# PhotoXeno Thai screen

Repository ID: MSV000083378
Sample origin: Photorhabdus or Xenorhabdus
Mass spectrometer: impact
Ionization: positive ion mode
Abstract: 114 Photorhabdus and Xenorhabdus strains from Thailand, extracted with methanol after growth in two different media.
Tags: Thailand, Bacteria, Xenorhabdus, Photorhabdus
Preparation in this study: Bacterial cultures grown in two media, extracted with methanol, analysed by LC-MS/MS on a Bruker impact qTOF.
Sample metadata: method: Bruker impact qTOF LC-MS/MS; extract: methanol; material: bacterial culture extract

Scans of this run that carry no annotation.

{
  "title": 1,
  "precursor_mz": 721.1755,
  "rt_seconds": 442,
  "mass_to_charge": [133.085,177.112,124.079,102.066,157.065,441.300,146.093,155.099,168.107,188.103],
  "h": [999,527,492,398,355,344,340,296,261,247]
}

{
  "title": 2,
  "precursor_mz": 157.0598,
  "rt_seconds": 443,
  "mass_to_charge": [128.061,129.067,155.060,127.053,115.053,117.069,102.045,126.046,103.052],
  "h": [999,207,205,166,123,80,45,38,34]
}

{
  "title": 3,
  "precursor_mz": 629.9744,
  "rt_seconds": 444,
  "mass_to_charge": [133.085,177.112,124.080,146.093,102.066,155.099,221.139,199.125,168.107,265.165],
  "h": [999,672,471,411,387,368,351,251,188,175]
}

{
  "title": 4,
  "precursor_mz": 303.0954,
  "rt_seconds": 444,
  "mass_to_charge": [239.106,238.061,157.065,299.092,129.070,117.069,212.083,105.069,239.067,300.097],
  "h": [999,466,363,346,331,312,312,230,226,217]
}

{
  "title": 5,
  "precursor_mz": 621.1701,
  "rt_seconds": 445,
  "mass_to_charge": [133.085,177.112,124.080,102.067,155.098,146.093,221.138,321.073,144.077,168.107],
  "h": [999,653,542,376,371,328,327,305,249,232]
}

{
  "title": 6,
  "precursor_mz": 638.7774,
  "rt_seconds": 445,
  "mass_to_charge": [133.085,177.112,124.080,102.066,146.093,221.138,155.099,199.125,168.107,265.165],
  "h": [999,628,514,388,344,323,313,238,195,145]
}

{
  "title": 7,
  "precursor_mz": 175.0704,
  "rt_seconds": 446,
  "mass_to_charge": [128.062,117.069,115.053,129.069,155.060,127.054,157.065,107.049,130.071,118.073],
  "h": [999,539,369,369,199,123,100,52,48,41]
}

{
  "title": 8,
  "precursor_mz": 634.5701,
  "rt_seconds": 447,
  "mass_to_charge": [133.086,177.112,124.080,102.067,155.099,146.093,221.139,166.090,199.125,188.103],
  "h": [999,691,535,416,357,298,269,245,219,211]
}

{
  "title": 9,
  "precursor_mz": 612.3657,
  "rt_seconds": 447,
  "mass_to_charge": [133.085,177.112,102.067,124.080,155.098,199.125,221.138,166.090,146.093,144.076],
  "h": [999,720,433,430,370,318,311,252,237,183]
}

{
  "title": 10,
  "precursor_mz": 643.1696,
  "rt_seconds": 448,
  "mass_to_charge": [133.085,177.112,124.080,155.099,221.138,102.067,146.093,199.125,144.077,188.103],
  "h": [999,687,492,366,293,280,273,231,229,185]
}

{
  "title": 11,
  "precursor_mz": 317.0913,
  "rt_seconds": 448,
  "mass_to_charge": [116.015,214.069,162.022,317.095,129.069,144.011,156.080,181.089,171.027,215.071],
  "h": [999,508,312,299,265,261,227,166,68,67]
}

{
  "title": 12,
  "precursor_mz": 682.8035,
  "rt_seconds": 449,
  "mass_to_charge": [133.085,177.112,124.080,102.066,221.139,146.093,155.099,199.125,168.107,144.077],
  "h": [999,709,423,356,324,306,272,199,179,178]
}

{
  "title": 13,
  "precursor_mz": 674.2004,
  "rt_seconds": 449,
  "mass_to_charge": [133.085,177.112,124.080,102.066,221.139,155.099,146.093,168.107,166.090,144.076],
  "h": [999,698,512,388,336,305,294,242,238,231]
}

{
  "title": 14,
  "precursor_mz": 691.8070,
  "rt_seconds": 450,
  "mass_to_charge": [133.085,177.112,124.080,155.099,146.093,221.139,102.066,199.125,168.107,166.091],
  "h": [999,684,365,312,295,273,264,204,181,180]
}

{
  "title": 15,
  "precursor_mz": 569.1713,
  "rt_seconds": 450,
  "mass_to_charge": [133.085,177.112,124.080,102.066,146.093,155.098,221.138,199.125,168.107,166.091],
  "h": [999,670,507,473,374,358,256,246,231,154]
}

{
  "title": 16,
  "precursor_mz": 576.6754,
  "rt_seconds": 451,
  "mass_to_charge": [133.085,177.112,124.080,102.066,146.093,155.098,221.138,199.125,168.107,166.090],
  "h": [999,650,617,433,380,353,331,242,195,135]
}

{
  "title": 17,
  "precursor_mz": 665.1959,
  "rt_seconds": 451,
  "mass_to_charge": [133.085,177.112,124.080,146.093,221.138,102.067,155.099,199.126,168.107,265.165],
  "h": [999,656,538,378,366,352,352,261,211,194]
}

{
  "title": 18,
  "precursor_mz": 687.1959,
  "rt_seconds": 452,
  "mass_to_charge": [133.085,177.112,124.080,146.094,221.138,102.066,199.125,166.090,144.076,155.098],
  "h": [999,672,374,336,336,327,242,230,211,180]
}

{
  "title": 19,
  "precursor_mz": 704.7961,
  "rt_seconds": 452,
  "mass_to_charge": [133.085,177.112,221.138,102.066,124.080,144.076,155.098,146.093,199.126,188.103],
  "h": [999,604,383,383,357,292,243,235,206,194]
}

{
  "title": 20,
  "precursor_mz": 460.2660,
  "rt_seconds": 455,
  "mass_to_charge": [460.270,443.277,348.713,443.779,350.237,367.231,349.215,444.281,126.102,147.079],
  "h": [999,362,170,168,105,96,80,67,54,43]
}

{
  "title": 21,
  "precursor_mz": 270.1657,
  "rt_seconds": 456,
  "mass_to_charge": [105.032,95.083,123.044,179.069,229.085,115.053,192.092,162.057,155.083,197.132],
  "h": [999,408,364,296,252,240,232,184,176,172]
}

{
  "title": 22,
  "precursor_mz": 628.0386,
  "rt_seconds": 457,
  "mass_to_charge": [133.085,177.112,124.080,102.066,146.093,155.098,221.138,168.107,199.125,166.090],
  "h": [999,699,606,485,401,348,278,236,205,184]
}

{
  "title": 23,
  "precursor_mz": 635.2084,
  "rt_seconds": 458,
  "mass_to_charge": [133.085,177.112,124.080,146.093,102.066,155.098,221.139,168.107,199.125,166.090],
  "h": [999,633,587,435,417,329,291,247,239,180]
}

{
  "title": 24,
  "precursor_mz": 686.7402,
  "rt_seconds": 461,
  "mass_to_charge": [133.085,102.066,124.080,177.113,146.093,144.077,155.099,166.090,188.102,168.107],
  "h": [999,642,617,410,315,240,227,175,135,129]
}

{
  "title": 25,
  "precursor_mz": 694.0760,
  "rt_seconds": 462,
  "mass_to_charge": [133.085,124.080,102.066,177.112,146.093,144.076,166.090,168.107,155.099,188.102],
  "h": [999,534,497,456,276,246,194,177,129,120]
}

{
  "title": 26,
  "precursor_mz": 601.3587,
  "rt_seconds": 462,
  "mass_to_charge": [133.085,102.066,124.080,177.112,146.093,144.076,155.099,166.090,221.137,168.106],
  "h": [999,801,570,419,295,208,165,115,112,93]
}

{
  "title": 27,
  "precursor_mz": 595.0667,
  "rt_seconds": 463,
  "mass_to_charge": [133.085,102.066,124.080,177.112,146.093,144.076,155.099,166.090,188.103,168.107],
  "h": [999,781,698,357,295,201,159,134,97,85]
}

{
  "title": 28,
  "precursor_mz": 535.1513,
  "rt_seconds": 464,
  "mass_to_charge": [133.085,324.159,102.066,283.120,134.026,124.080,356.132,177.113,402.136,146.093],
  "h": [999,986,831,683,581,541,356,295,286,257]
}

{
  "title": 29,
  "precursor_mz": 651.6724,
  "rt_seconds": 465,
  "mass_to_charge": [133.085,177.112,102.066,124.080,146.093,221.138,155.098,168.107,199.125,117.090],
  "h": [999,605,455,446,355,306,290,231,207,193]
}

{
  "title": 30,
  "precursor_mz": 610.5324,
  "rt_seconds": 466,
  "mass_to_charge": [133.085,102.066,124.080,177.112,146.093,144.076,155.098,166.090,188.103,221.138],
  "h": [999,756,692,352,306,186,146,126,88,83]
}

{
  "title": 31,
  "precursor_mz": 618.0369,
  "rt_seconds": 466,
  "mass_to_charge": [133.085,124.080,102.066,177.113,146.093,155.098,144.075,166.090,117.090,221.140],
  "h": [999,750,745,363,298,180,176,121,88,81]
}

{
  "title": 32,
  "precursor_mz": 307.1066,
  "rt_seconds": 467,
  "mass_to_charge": [116.016,144.011,162.022,112.021,131.072,204.084,130.065,146.096,119.085,307.111],
  "h": [999,223,200,183,159,157,119,95,93,84]
}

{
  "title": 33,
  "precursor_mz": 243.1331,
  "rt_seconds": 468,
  "mass_to_charge": [240.102,117.069,115.054,97.027,243.137,241.106,113.059,152.062,239.094,153.069],
  "h": [999,672,383,278,230,190,143,139,139,130]
}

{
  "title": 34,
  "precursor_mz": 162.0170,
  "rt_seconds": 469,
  "mass_to_charge": [115.053,117.069,128.061,116.060,105.070,129.068,102.046,155.061,144.059,142.075],
  "h": [999,936,907,322,247,190,180,180,130,94]
}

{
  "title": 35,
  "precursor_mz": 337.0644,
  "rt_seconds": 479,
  "mass_to_charge": [106.063,101.949,192.094,292.222,134.954,220.087,213.159,276.233,179.968,129.104],
  "h": [999,498,393,320,303,275,261,230,216,188]
}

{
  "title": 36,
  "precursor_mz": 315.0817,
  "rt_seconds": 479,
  "mass_to_charge": [315.085,254.057,208.052,226.062,282.051,197.059,285.040,239.035,135.090,137.045],
  "h": [999,430,372,290,217,180,175,163,157,153]
}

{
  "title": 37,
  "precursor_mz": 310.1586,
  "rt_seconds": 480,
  "mass_to_charge": [116.016,120.080,131.073,208.051,144.010,128.060,248.176,204.084,136.973,282.050],
  "h": [999,285,225,218,186,161,160,155,153,136]
}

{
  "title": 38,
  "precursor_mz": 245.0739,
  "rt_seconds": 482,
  "mass_to_charge": [120.081,154.073,165.069,115.054,153.066,98.060,117.069,103.053,192.093,190.076],
  "h": [999,737,660,562,546,459,360,328,295,284]
}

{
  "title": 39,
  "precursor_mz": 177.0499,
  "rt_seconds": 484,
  "mass_to_charge": [149.023,115.053,128.061,101.002,121.029,129.069,117.069,97.993,135.091,103.054],
  "h": [999,527,464,364,360,279,249,241,171,163]
}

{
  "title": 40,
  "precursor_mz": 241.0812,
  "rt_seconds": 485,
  "mass_to_charge": [120.079,128.060,225.079,115.052,154.073,167.084,178.075,130.079,202.078,191.085],
  "h": [999,985,762,754,726,704,676,596,589,554]
}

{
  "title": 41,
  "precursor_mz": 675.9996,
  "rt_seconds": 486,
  "mass_to_charge": [133.085,177.112,124.080,102.066,146.093,221.138,155.098,168.107,199.125,117.090],
  "h": [999,658,524,454,415,354,286,279,229,212]
}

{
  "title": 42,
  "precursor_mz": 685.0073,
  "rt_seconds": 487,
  "mass_to_charge": [133.085,102.066,124.080,146.093,177.111,155.099,144.076,117.090,166.090,131.069],
  "h": [999,682,625,377,370,200,190,175,132,120]
}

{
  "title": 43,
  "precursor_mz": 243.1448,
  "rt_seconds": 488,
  "mass_to_charge": [212.083,211.075,107.048,165.070,135.043,213.089,152.061,167.085,103.053,163.075],
  "h": [999,591,543,539,444,296,267,258,223,206]
}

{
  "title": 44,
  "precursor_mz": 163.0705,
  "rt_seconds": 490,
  "mass_to_charge": [107.049,120.056,135.078,152.060,139.053,115.054,155.057,123.008,103.054,121.056],
  "h": [999,579,553,539,433,373,293,273,240,240]
}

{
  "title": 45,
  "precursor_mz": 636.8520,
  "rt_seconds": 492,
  "mass_to_charge": [133.085,177.112,124.080,102.066,146.093,155.099,221.138,168.107,199.125,117.090],
  "h": [999,657,643,499,467,324,303,242,201,184]
}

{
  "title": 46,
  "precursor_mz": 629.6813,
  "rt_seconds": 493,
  "mass_to_charge": [133.085,102.066,124.080,325.181,177.113,146.094,144.077,326.184,155.098,117.090],
  "h": [999,808,680,643,350,325,162,146,141,135]
}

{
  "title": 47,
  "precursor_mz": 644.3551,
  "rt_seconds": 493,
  "mass_to_charge": [133.085,177.112,124.080,102.066,221.138,146.093,155.099,168.107,117.090,144.076],
  "h": [999,552,502,378,298,267,265,188,171,166]
}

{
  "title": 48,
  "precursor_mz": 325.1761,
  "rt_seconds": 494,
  "mass_to_charge": [120.081,117.070,166.088,198.223,121.085,103.052,310.160,168.916,115.056,261.184],
  "h": [999,697,247,124,112,98,91,76,74,65]
}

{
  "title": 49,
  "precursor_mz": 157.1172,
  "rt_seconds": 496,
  "mass_to_charge": [128.061,115.053,152.062,155.086,153.068,155.059,127.054,129.069,154.076,126.047],
  "h": [999,724,576,548,436,420,379,272,152,127]
}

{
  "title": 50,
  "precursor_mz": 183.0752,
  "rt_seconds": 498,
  "mass_to_charge": [155.084,165.069,115.053,153.069,128.062,129.069,152.060,127.053,154.076,155.060],
  "h": [999,984,866,859,845,612,421,414,400,336]
}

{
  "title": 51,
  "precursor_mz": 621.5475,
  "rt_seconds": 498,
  "mass_to_charge": [133.085,102.067,124.080,177.112,146.093,144.076,155.099,166.089,168.107,325.180],
  "h": [999,691,506,360,283,185,150,146,100,90]
}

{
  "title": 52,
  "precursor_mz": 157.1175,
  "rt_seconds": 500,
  "mass_to_charge": [128.062,115.054,153.068,129.068,127.054,155.059,152.063,155.085,154.076,126.047],
  "h": [999,652,454,444,433,432,352,339,234,150]
}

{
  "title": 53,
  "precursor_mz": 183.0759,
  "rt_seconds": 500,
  "mass_to_charge": [115.053,165.070,153.069,128.061,155.085,129.069,152.061,155.060,154.077,127.054],
  "h": [999,961,860,848,842,411,401,345,344,334]
}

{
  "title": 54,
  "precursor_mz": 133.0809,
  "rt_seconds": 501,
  "mass_to_charge": [128.062,127.054,129.066,126.043,105.069,115.055,103.051,102.048,129.043,105.046],
  "h": [999,499,160,157,116,111,107,103,72,63]
}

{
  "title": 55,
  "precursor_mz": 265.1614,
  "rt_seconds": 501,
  "mass_to_charge": [192.093,191.086,155.085,105.033,165.069,220.089,166.075,115.053,198.047,95.084],
  "h": [999,992,623,617,599,567,453,414,414,358]
}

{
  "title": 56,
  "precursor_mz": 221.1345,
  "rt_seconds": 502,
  "mass_to_charge": [191.086,165.067,192.091,141.069,189.070,190.077,115.053,128.062,117.069,149.022],
  "h": [999,237,226,202,148,140,106,82,66,66]
}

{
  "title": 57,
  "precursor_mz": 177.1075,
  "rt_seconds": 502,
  "mass_to_charge": [115.053,165.070,128.062,152.061,117.069,153.068,155.085,129.068,155.060,127.055],
  "h": [999,743,687,638,629,477,374,309,290,178]
}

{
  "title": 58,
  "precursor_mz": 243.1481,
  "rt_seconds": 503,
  "mass_to_charge": [117.069,212.083,181.102,165.070,107.048,141.070,129.068,135.044,153.070,167.086],
  "h": [999,935,856,818,788,768,765,559,466,460]
}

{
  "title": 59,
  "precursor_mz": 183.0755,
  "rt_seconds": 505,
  "mass_to_charge": [155.085,165.070,115.053,153.069,128.061,129.069,152.062,154.076,127.053,155.060],
  "h": [999,931,906,885,806,507,423,383,368,330]
}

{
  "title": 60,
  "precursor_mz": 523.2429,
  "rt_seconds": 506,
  "mass_to_charge": [241.122,281.117,102.066,105.033,133.085,124.080,242.125,505.237,199.075,523.246],
  "h": [999,504,314,300,262,204,196,194,161,117]
}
